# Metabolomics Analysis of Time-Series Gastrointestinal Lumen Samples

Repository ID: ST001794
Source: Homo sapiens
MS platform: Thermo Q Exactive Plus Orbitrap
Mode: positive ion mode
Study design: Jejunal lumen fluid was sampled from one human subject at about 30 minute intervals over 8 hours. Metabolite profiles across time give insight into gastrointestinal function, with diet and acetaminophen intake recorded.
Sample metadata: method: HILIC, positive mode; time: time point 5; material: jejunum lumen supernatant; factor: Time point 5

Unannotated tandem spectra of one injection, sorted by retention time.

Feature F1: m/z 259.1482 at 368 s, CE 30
223.059 <100>; 241.070 <82>; 211.061 <69>; 181.050 <68>; 143.033 <65>
127.039 <56>; 205.049 <54>; 97.029 <53>; 153.055 <48>; 68.948 <42>
50.004 <41>; 127.975 <41>; 58.894 <41>; 195.882 <40>

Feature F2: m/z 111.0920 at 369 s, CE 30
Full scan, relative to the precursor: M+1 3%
111.092 <100>; 70.065 <22>

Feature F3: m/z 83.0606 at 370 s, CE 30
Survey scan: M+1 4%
83.061 <100>; 56.050 <2>

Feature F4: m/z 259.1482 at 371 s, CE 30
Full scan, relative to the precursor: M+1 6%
241.070 <100>; 156.053 <92>; 68.961 <86>

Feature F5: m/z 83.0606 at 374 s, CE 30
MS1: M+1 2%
83.061 <100>; 56.050 <2>

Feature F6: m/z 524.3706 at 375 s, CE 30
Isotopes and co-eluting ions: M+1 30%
59.061 <100>

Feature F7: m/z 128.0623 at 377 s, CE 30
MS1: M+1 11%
128.062 <100>; 69.567 <1>; 58.335 <1>; 50.193 <1>

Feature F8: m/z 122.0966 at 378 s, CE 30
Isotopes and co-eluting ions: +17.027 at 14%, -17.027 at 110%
122.097 <100>; 79.054 <1>

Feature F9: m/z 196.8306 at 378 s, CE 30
155.086 <100>

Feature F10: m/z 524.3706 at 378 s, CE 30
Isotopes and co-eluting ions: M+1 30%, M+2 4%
59.061 <100>

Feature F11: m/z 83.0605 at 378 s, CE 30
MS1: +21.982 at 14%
83.061 <100>; 56.050 <2>

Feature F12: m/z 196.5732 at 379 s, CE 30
95.086 <100>; 81.070 <96>; 84.045 <79>

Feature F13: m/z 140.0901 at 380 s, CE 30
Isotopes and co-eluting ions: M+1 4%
140.090 <100>; 97.084 <8>; 113.079 <3>

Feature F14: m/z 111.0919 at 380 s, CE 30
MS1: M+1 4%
111.092 <100>; 70.065 <23>

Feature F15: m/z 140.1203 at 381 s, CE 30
97.084 <100>; 113.079 <29>; 140.117 <9>; 140.122 <9>; 95.069 <7>

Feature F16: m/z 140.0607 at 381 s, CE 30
97.084 <100>; 113.079 <27>; 140.063 <11>

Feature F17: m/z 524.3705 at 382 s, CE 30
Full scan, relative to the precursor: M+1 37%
59.061 <100>

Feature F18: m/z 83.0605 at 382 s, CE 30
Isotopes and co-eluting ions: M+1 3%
83.061 <100>; 56.050 <2>

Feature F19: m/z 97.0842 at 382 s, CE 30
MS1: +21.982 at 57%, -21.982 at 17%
97.084 <100>; 97.077 <15>; 97.029 <3>; 97.040 <2>

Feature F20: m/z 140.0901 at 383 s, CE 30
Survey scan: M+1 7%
140.090 <100>; 97.084 <7>; 113.079 <2>

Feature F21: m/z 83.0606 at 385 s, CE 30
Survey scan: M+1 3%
83.061 <100>; 56.050 <2>

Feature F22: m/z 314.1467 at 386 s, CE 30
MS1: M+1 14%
137.046 <100>; 138.049 <3>

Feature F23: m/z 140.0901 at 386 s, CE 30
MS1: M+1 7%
140.090 <100>; 97.084 <8>; 113.079 <2>

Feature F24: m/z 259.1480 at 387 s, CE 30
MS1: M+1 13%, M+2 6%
146.028 <100>; 241.068 <85>; 71.070 <79>; 158.084 <71>

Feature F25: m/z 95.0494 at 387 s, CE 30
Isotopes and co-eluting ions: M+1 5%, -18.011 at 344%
95.050 <100>; 67.054 <12>

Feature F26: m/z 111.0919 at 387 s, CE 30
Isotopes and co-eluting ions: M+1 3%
111.092 <100>; 70.065 <24>

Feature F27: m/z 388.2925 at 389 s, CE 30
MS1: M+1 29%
59.061 <100>; 200.740 <5>

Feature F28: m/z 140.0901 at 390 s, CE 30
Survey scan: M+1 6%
140.090 <100>; 97.084 <7>; 113.079 <3>

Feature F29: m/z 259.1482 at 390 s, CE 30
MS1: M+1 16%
65.749 <100>; 214.105 <98>; 116.783 <95>; 207.416 <93>; 76.370 <90>
67.213 <89>; 159.314 <88>; 121.324 <86>; 190.252 <85>; 75.350 <82>

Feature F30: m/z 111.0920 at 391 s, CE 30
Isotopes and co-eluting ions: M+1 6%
111.092 <100>; 70.065 <22>

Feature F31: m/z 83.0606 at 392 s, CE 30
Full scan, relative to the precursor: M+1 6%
83.061 <100>; 56.050 <2>

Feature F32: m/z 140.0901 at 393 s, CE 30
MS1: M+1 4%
140.090 <100>; 97.084 <8>; 113.079 <3>; 95.881 <1>; 65.054 <1>

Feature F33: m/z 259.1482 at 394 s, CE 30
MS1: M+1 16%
110.093 <100>; 171.486 <92>; 72.672 <88>; 77.289 <85>; 160.888 <85>
75.814 <84>; 61.566 <82>; 75.443 <79>; 100.461 <78>

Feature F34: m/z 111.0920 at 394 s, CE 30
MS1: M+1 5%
111.092 <100>; 70.065 <22>

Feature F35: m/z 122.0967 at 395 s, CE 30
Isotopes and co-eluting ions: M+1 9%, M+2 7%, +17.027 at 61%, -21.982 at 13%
122.097 <100>; 79.054 <1>

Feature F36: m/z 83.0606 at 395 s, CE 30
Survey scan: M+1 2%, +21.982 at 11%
83.061 <100>; 56.050 <2>

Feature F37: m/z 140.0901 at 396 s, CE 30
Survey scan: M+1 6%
140.090 <100>; 97.084 <6>; 113.079 <2>; 102.999 <1>; 70.066 <1>

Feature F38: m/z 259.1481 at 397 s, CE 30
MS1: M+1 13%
72.684 <100>; 59.555 <95>; 81.443 <94>; 100.972 <92>; 53.046 <88>

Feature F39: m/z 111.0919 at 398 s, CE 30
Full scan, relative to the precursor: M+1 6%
111.092 <100>; 70.065 <22>

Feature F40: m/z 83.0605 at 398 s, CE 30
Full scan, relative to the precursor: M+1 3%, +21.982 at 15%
83.061 <100>; 56.050 <2>
